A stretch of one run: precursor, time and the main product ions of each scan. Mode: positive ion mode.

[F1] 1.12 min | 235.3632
strong (>30%): 173.131 189.088 191.019 217.059
medium (5-30%): 159.074 160.094 163.133 175.103 176.072 193.099 205.021 206.988 215.094 219.088

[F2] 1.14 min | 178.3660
strong (>30%): 158.944
medium (5-30%): 130.897 159.956
weak (<5%): 157.901

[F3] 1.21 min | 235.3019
strong (>30%): 189.067 191.079 217.075
medium (5-30%): 136.097 159.092 165.019 173.085 175.057 192.993 205.054 206.946 215.009 219.005 220.077

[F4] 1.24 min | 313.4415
strong (>30%): 151.084 257.263 277.031 281.063 294.070 295.063
medium (5-30%): 109.079 137.100 148.933 252.955 255.303 282.052 283.826 310.297

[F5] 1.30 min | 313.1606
strong (>30%): 109.098 167.093 219.018 267.164 293.120 295.093
medium (5-30%): 123.119 148.896 221.227 253.077 257.237 269.162 275.030 294.202

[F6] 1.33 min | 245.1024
strong (>30%): 135.078 217.137 221.857 225.108 227.076
medium (5-30%): 136.042 173.030 175.116 179.053 197.074 211.779 213.022 223.009 229.027

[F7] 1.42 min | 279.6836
strong (>30%): 208.076 219.010
medium (5-30%): 107.040 135.113 149.039 173.010 205.024 220.100 234.090 243.121 260.046 261.215 262.080 263.032

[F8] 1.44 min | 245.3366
strong (>30%): 135.087 197.127 199.141 225.034 227.081
medium (5-30%): 114.120 120.072 183.035 201.886 209.102 215.115 217.193 226.083 228.861

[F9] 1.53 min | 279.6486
strong (>30%): 149.074 208.089 219.104 260.140
medium (5-30%): 177.043 181.132 205.071 209.052 220.009 235.038 237.767 260.992 262.040 263.024

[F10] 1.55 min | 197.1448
strong (>30%): 133.102 149.022 150.897 154.928 156.925 171.972 173.049 176.915 177.093 177.994 193.840

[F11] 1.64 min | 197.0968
strong (>30%): 133.053 169.153 176.950 177.172
medium (5-30%): 173.045 177.961 197.097

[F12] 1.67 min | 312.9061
strong (>30%): 293.092
medium (5-30%): 123.138 166.977 219.029 221.035 253.195 257.245 282.200 294.082 295.099
weak (<5%): 237.157 239.145 297.115 301.680

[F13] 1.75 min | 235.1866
strong (>30%): 159.091 189.068 191.056 217.078
medium (5-30%): 131.136 158.103 173.106 189.944 192.036 193.018 207.028 215.025 219.009 220.031

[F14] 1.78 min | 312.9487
strong (>30%): 293.015
medium (5-30%): 123.150 149.086 167.024 169.129 201.086 219.029 237.210 239.063 253.868 268.326 294.113 295.087 296.928

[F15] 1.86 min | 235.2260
strong (>30%): 159.007 189.102 191.067 207.028 217.033
medium (5-30%): 131.088 135.107 163.039 165.126 173.127 175.070 193.072 219.014 220.038

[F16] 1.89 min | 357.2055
strong (>30%): 213.106 285.303 321.081 337.048 339.073
medium (5-30%): 264.096 265.174 285.077 293.147 319.090 337.284 338.093 339.345 340.095

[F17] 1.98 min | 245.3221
strong (>30%): 120.122 130.058 135.016 172.085 197.112 199.112 217.061
medium (5-30%): 159.075 186.221 187.028 201.004 215.142 226.127 238.897

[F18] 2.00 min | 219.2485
strong (>30%): 111.084 145.064 172.986 175.064 175.991 177.855 189.982 190.816 199.222 199.812 201.099 203.039 205.928

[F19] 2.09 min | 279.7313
strong (>30%): 149.079 219.003 220.020 260.120 261.097 262.126
medium (5-30%): 120.991 138.084 180.052 208.065 209.093 221.114 232.079 267.813

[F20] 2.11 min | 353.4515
strong (>30%): 307.109 334.127
medium (5-30%): 219.005 308.198 329.659 330.228 335.045 336.131
weak (<5%): 209.120 237.979 281.937

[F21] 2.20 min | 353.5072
strong (>30%): 307.117 334.097
medium (5-30%): 214.943 219.021 239.172 285.105 308.112 322.043 331.990 335.075 339.130
weak (<5%): 324.993

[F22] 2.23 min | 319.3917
strong (>30%): 219.043 283.109 301.049
medium (5-30%): 162.087 210.989 231.067 265.143 284.163 295.005 299.262 300.214 302.114 311.960 316.749

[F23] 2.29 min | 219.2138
strong (>30%): 129.021 130.971 143.999 170.983 172.916 177.097 177.951 183.053 191.889 199.084 201.021 202.866 209.083 217.181

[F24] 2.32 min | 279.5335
strong (>30%): 219.006
medium (5-30%): 149.128 177.085 180.014 205.081 206.965 208.039 209.088 238.001 238.252 243.074 252.826 261.111 263.912

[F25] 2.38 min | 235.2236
strong (>30%): 173.086 189.081 191.078 217.070
medium (5-30%): 159.001 163.155 175.018 189.914 192.033 193.059 199.136 204.977 206.968 219.045

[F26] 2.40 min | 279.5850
strong (>30%): 148.974 180.043 208.076 209.098 219.024 220.032 262.131
medium (5-30%): 145.056 149.137 181.084 187.106 260.164 260.895 261.240

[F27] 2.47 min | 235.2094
strong (>30%): 159.091 173.044 189.050 189.947 191.124 193.041 215.079 217.022
medium (5-30%): 163.190 165.064 175.096 204.997 207.020 219.073

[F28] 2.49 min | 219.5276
strong (>30%): 120.136 138.960 190.995
medium (5-30%): 137.116 187.022 192.116

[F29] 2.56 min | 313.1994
strong (>30%): 219.074 293.024
medium (5-30%): 109.142 123.035 151.105 223.016 235.952 239.035 252.091 253.226 267.174 294.147 294.825 295.112

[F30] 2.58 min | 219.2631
strong (>30%): 146.994 170.879 173.032 175.099 191.046 193.935 199.198 199.994 201.072 201.949

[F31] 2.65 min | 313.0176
strong (>30%): 103.116 109.102 151.152 169.119 219.005 219.209 257.241 275.160 279.224 293.182 294.102 295.078 296.104 307.803

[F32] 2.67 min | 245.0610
strong (>30%): 120.072 135.037 159.078 215.056 217.098 225.147 226.992
medium (5-30%): 147.011 170.885 173.110 187.108 204.774 225.952 226.145

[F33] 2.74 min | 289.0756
strong (>30%): 211.065 271.075
medium (5-30%): 171.985 175.104 198.124 225.110 226.944 241.012 243.230 251.052 253.055 261.075 269.014 270.009

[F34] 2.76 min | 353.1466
strong (>30%): 307.105
medium (5-30%): 219.040 333.070 334.101 335.123

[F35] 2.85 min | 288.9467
strong (>30%): 211.043 241.106 271.131
medium (5-30%): 167.000 191.115 225.096 227.014 228.003 250.962 253.005 261.118 269.091 270.079 271.921

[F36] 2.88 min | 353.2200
strong (>30%): 307.105
medium (5-30%): 219.025 332.992 334.127 335.128
weak (<5%): 308.091 336.166 339.108

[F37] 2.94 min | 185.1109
strong (>30%): 141.940
medium (5-30%): 140.909 143.969 147.046 155.025 157.147 158.903 159.945 160.928 163.990 165.143 170.022 172.148 181.147

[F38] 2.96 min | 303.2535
strong (>30%): 285.087
medium (5-30%): 280.801 283.089 284.098
weak (<5%): 286.083

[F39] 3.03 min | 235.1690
strong (>30%): 189.085 189.953 191.040 193.108 207.016 217.082
medium (5-30%): 159.105 163.147 173.060 175.104 214.999 216.064 219.072 219.990

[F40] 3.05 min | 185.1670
strong (>30%): 141.903 159.854
medium (5-30%): 105.116 143.840 167.034 168.049 170.083

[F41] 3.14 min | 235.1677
strong (>30%): 159.047 175.085 189.079 189.914 191.075 193.072 205.070 207.047 217.064 218.978
medium (5-30%): 131.096 135.136 173.159 215.092

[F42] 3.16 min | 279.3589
strong (>30%): 208.017 219.011 220.063 260.083 261.064
medium (5-30%): 123.060 135.128 149.064 151.037 191.124 233.094 233.996 236.930 263.130

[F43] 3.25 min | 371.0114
strong (>30%): 227.103 236.055 307.108 335.129 353.105
medium (5-30%): 228.121 256.082 308.114 334.020 336.184 351.094 352.102 354.082 354.994

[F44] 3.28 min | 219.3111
strong (>30%): 121.015 131.035 170.860 175.058 191.015 199.091 199.961 201.095 217.804
medium (5-30%): 161.104 208.760

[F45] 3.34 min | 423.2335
strong (>30%): 279.095 403.102 404.107 405.047 406.122 407.078
medium (5-30%): 261.233 277.081 280.050 287.994 323.952 353.172 365.067 405.240

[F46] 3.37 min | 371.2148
strong (>30%): 236.029 307.091 335.137 351.140 353.112
medium (5-30%): 207.141 227.120 254.026 269.286 326.129 332.936 334.013 352.055 354.086

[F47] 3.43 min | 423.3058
strong (>30%): 279.129 386.026 387.130 404.136 405.079 406.056
medium (5-30%): 362.193 373.175 378.025 379.116 387.995 391.087 407.033 413.285

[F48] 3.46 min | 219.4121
strong (>30%): 117.074 159.012 189.132 191.018
medium (5-30%): 144.098 161.138 190.032 201.135

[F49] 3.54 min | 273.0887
strong (>30%): 144.042 211.063 227.101 253.137 254.109 255.137
medium (5-30%): 195.059 212.012 212.991 214.000 225.057 229.266 235.099 256.123

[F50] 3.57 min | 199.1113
strong (>30%): 158.925 178.985 181.071
medium (5-30%): 139.149 141.085 172.062 182.972

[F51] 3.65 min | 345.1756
strong (>30%): 313.077
medium (5-30%): 169.060 314.054 327.120
weak (<5%): 307.114

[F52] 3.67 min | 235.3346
strong (>30%): 173.051 175.200 189.159 191.107 217.047
medium (5-30%): 117.073 159.090 175.965 187.116 189.960 193.081 203.954 215.106 219.065

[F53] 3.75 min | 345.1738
strong (>30%): 313.065
medium (5-30%): 169.092 307.107 314.093 326.109 327.161 328.104
weak (<5%): 325.138

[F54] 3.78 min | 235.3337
strong (>30%): 175.093 189.067 191.035 217.077
medium (5-30%): 157.109 163.094 173.058 187.087 193.055 207.048 215.064 216.025 218.976 219.952

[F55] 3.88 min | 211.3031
strong (>30%): 179.029 183.162 193.053
medium (5-30%): 138.137 163.018 165.120 167.185 167.991 191.095 192.013 194.079
weak (<5%): 133.028 164.865

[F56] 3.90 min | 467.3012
strong (>30%): 334.258 430.018 431.165 448.126 449.034 451.145
medium (5-30%): 306.072 403.188 408.059 423.044 444.245 447.077 452.426 456.448

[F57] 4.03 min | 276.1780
strong (>30%): 189.094 216.080
medium (5-30%): 150.089 199.094 230.040 256.096 257.085

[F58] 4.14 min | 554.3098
strong (>30%): 495.974 496.967
medium (5-30%): 437.970 477.967 491.967 497.958 517.943 535.966
weak (<5%): 479.971

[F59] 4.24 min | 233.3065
strong (>30%): 191.048 215.064
medium (5-30%): 131.033 157.048 158.997 173.089 175.029 185.141 187.094 197.018 213.085 219.017
weak (<5%): 161.048 189.187

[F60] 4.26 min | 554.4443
strong (>30%): 441.104 490.037 491.193 492.244 495.990 535.159 535.773 536.210 537.113
medium (5-30%): 244.120 511.106 511.303 517.990 537.556

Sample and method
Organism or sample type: Fungi
MS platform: amaZon X
Preparation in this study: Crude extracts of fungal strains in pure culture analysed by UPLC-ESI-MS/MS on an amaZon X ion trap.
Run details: material: crude extract of pure fungal culture; method: UPLC-ESI-MS/MS, amaZon X; setting: root endosphere isolate
Study: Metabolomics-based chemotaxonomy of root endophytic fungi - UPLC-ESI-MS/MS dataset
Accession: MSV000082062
